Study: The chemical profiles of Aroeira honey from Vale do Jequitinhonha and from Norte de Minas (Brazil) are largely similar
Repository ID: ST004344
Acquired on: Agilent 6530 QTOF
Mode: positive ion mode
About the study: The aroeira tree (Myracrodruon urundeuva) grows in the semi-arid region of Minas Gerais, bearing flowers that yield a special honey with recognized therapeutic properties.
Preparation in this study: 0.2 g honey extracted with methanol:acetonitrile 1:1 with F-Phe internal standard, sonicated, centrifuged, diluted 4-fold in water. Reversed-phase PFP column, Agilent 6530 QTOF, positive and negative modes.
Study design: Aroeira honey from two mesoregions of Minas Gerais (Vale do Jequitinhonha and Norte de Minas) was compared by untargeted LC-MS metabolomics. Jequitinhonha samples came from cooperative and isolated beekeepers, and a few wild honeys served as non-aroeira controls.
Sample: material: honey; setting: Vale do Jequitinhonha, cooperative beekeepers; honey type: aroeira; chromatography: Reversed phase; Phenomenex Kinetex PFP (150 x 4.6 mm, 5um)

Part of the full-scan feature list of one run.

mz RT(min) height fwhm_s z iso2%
136.114 10.73 1.0e3 4 - -
265.023 10.74 1.2e3 11 - -
285.126 10.75 2.8e3 11 - -
315.141 10.75 2.8e3 4 - -
373.180 10.75 1.2e3 7 - -
339.141 10.75 1.0e3 6 - -
158.060 10.76 2.4e3 4 - -
118.065 10.76 2.4e3 5 - -
371.129 10.76 2.1e3 5 - -
176.071 10.76 2.0e3 5 - -
257.103 10.76 1.6e3 6 - -
531.204 10.76 1.4e3 5 - -
216.979 10.76 1.0e3 13 - -
137.096 10.77 3.5e3 9 - -
207.102 10.78 2.0e3 3 - -
449.183 10.78 1.7e3 7 - -
170.998 10.78 1.1e3 4 - -
162.114 10.78 9.9e2 3 - -
175.116 10.78 9.9e2 4 - -
449.176 10.79 1.8e3 6 1 -
119.085 10.79 1.7e3 15 - -
165.055 10.79 1.6e3 8 - -
225.113 10.79 1.6e3 3 - -
346.127 10.79 1.1e3 7 - -
120.081 10.79 1.9e3 8 - -
109.028 10.79 1.4e3 21 - -
363.169 10.79 1.3e3 7 - -
297.129 10.79 1.1e3 12 - -
247.129 10.79 1.0e3 5 - -
315.155 10.80 1.8e3 19 - -
265.105 10.80 1.6e3 7 - -
109.064 10.80 1.3e3 2 - -
137.964 10.80 1.2e3 15 - -
371.167 10.81 3.6e3 8 1 -
150.091 10.81 2.8e3 6 - -
179.070 10.81 1.8e3 5 - -
260.090 10.81 1.4e3 5 - -
329.167 10.81 1.3e3 3 - -
149.059 10.82 1.8e3 6 - -
195.139 10.82 1.5e3 3 - -
